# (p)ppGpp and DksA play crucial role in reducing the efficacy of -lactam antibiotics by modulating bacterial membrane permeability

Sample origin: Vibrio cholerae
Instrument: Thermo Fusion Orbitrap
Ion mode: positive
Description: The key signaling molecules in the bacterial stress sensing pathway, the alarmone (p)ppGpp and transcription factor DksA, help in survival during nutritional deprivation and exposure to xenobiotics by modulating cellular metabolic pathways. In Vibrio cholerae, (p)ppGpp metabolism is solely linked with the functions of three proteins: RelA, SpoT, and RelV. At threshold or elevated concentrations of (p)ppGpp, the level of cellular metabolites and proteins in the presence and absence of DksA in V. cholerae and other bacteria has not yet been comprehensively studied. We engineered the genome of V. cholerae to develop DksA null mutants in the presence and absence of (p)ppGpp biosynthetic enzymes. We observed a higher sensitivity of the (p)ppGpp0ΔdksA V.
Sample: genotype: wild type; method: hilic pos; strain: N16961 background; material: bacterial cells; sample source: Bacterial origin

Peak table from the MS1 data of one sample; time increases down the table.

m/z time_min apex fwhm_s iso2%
432.9615 6.07 2.3e4 7 -
712.2440 6.07 2.2e4 7 -
101.0598 6.07 2.2e4 227 -
194.1022 6.07 2.1e4 25 -
174.1278 6.07 2.1e4 352 -
292.1027 6.10 8.4e4 7 -
85.0285 6.10 8.1e4 7 -
480.1139 6.10 7.4e4 7 -
200.1757 6.10 7.3e4 9 -
212.8423 6.10 5.6e4 7 -
457.1121 6.10 5.6e4 12 -
192.0243 6.10 5.4e4 9 -
207.0976 6.10 4.5e4 11 -
576.0742 6.10 4.3e4 9 -
686.2283 6.10 4.2e4 7 -
174.0761 6.10 4.1e4 7 -
308.0911 6.10 4.1e4 9 -
131.0469 6.10 4.0e4 7 -
157.1223 6.10 3.9e4 296 -
227.0339 6.10 3.4e4 11 -
134.0812 6.10 3.4e4 9 -
332.1817 6.10 3.3e4 7 -
285.1446 6.10 3.2e4 9 -
376.1018 6.10 2.9e4 18 -
168.1018 6.10 2.4e4 7 -
144.9822 6.10 2.0e4 11 -
923.7144 6.10 1.9e4 7 -
280.0967 6.10 1.5e4 110 -
354.2851 6.10 1.4e4 44 -
71.0857 6.10 1.4e4 55 -
99.0806 6.10 1.3e4 18 -
213.1234 6.13 9.2e4 16 -
405.0096 6.13 8.2e4 9 -
213.0272 6.13 7.7e4 7 -
300.0593 6.13 7.7e4 9 -
147.9543 6.13 7.3e4 9 -
157.0609 6.13 6.2e4 11 -
422.0360 6.13 6.1e4 9 -
240.0979 6.13 5.4e4 7 -
480.1283 6.13 5.0e4 7 -
